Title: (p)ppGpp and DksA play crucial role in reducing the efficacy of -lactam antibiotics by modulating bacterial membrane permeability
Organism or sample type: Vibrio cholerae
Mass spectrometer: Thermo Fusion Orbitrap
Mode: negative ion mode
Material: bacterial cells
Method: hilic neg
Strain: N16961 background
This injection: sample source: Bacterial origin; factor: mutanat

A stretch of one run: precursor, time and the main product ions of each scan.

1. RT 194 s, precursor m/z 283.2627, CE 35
mass/charge  abundance
51.014  2
61.988  6
74.024  2
97.877  2
101.081  2
110.899  2
135.920  3
146.045  2
152.852  2
179.896  2
283.264  100

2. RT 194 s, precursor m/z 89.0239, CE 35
mass/charge  abundance
59.013  23
68.975  19
76.059  20
89.024  100

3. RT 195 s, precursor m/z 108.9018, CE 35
mass/charge  abundance
51.074  74
56.634  75
60.642  75
64.868  82
66.501  83
79.421  82
87.645  75
90.906  66
108.901  100

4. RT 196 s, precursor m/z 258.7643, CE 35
mass/charge  abundance
51.027  11
62.974  7
75.878  8
108.901  100
110.899  75
199.170  12

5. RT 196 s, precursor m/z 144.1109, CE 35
mass/charge  abundance
59.013  48
83.050  50
126.945  37
144.110  100

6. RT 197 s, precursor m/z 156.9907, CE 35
mass/charge  abundance
59.014  100

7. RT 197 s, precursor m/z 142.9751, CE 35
mass/charge  abundance
59.014  100
68.980  2
126.944  1
140.997  2

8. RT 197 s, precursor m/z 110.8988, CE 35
mass/charge  abundance
54.426  19
55.677  17
57.189  18
59.367  18
67.030  100
74.362  20
109.198  21

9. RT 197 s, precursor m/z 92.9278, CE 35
mass/charge  abundance
50.721  50
52.390  46
52.899  56
59.013  61
65.014  100
65.147  48
72.479  50
86.708  53

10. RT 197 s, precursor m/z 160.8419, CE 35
mass/charge  abundance
56.084  15
59.013  34
85.890  15
160.842  100

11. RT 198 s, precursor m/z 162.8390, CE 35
mass/charge  abundance
61.988  45
71.879  17
80.880  19
162.839  100

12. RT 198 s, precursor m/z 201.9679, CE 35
mass/charge  abundance
69.061  5
100.953  6
109.883  6
128.035  100
136.053  6
164.835  11

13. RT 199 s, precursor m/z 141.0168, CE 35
mass/charge  abundance
59.013  100

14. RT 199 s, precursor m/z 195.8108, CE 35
mass/charge  abundance
63.011  6
128.035  11
160.842  100
195.811  18

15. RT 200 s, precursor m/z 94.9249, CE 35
mass/charge  abundance
51.971  67
55.411  68
67.029  100
72.735  58
81.649  77

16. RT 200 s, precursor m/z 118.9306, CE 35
mass/charge  abundance
59.014  100

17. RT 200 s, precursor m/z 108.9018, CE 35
mass/charge  abundance
51.124  79
62.232  96
62.568  100
68.060  82
84.517  87
87.319  80
93.846  82
108.902  85

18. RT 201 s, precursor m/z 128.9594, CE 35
mass/charge  abundance
82.873  100
109.997  84

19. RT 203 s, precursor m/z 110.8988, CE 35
mass/charge  abundance
54.733  100
62.938  79
78.685  94
96.774  87

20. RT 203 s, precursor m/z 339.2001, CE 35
mass/charge  abundance
63.982  1
83.906  1
108.901  3
110.898  3
112.896  2
141.182  1
161.054  1
183.012  11
184.019  1
205.914  1
211.121  1
265.147  1
272.900  1
319.828  1
339.199  100

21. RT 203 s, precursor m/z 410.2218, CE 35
mass/charge  abundance
59.013  32
108.901  72
110.898  100
111.852  25
112.896  41
157.999  27
299.165  24
311.995  29

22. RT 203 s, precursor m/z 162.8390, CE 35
mass/charge  abundance
55.949  15
61.961  17
61.988  33
79.889  15
79.992  16
108.119  13
110.915  15
162.838  100

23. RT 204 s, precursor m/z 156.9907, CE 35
mass/charge  abundance
59.014  100

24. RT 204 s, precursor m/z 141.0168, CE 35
mass/charge  abundance
59.014  100

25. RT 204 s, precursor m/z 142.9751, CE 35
mass/charge  abundance
55.895  1
59.014  100
69.990  1
99.049  1

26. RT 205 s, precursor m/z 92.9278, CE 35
mass/charge  abundance
59.013  31
64.006  41
65.014  100

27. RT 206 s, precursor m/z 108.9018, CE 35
mass/charge  abundance
53.811  96
54.542  100
68.471  91
75.590  99
77.901  99

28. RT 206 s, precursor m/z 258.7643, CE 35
mass/charge  abundance
61.062  8
108.902  100
110.899  80
199.169  12

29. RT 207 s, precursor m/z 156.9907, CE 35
mass/charge  abundance
59.014  100

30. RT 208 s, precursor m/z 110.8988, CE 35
mass/charge  abundance
50.757  96
52.883  71
58.149  69
58.869  78
62.531  78
67.183  87
72.138  84
72.644  85
74.904  99
79.723  100
95.434  90
104.511  96

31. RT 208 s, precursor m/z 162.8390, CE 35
mass/charge  abundance
52.030  19
61.988  42
93.886  18
127.026  18
162.839  100

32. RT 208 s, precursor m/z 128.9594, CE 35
mass/charge  abundance
51.093  83
52.658  85
56.325  74
68.542  85
73.366  82
79.732  100
80.897  78
85.421  84
88.290  89
109.711  94
114.217  89
115.184  83

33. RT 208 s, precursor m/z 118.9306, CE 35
mass/charge  abundance
59.014  100

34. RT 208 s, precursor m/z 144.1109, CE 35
mass/charge  abundance
59.013  100
62.990  44
96.091  39
125.054  45
141.054  46
144.111  89

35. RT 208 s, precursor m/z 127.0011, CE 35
mass/charge  abundance
51.061  7
59.014  100
66.032  6
77.895  7
88.875  7

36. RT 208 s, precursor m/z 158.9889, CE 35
mass/charge  abundance
59.013  100
61.018  5
75.966  2
108.876  2

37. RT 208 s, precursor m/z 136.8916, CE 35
mass/charge  abundance
61.988  28
65.898  25
93.034  58
93.045  60
99.925  41
136.891  100

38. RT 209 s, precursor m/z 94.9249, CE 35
mass/charge  abundance
58.928  89
69.078  87
79.027  100

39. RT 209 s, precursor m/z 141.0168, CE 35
mass/charge  abundance
59.014  100

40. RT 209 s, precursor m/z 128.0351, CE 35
mass/charge  abundance
55.089  35
55.679  35
57.506  33
59.317  34
61.647  40
61.671  42
66.473  39
109.786  37
115.913  32
128.035  100
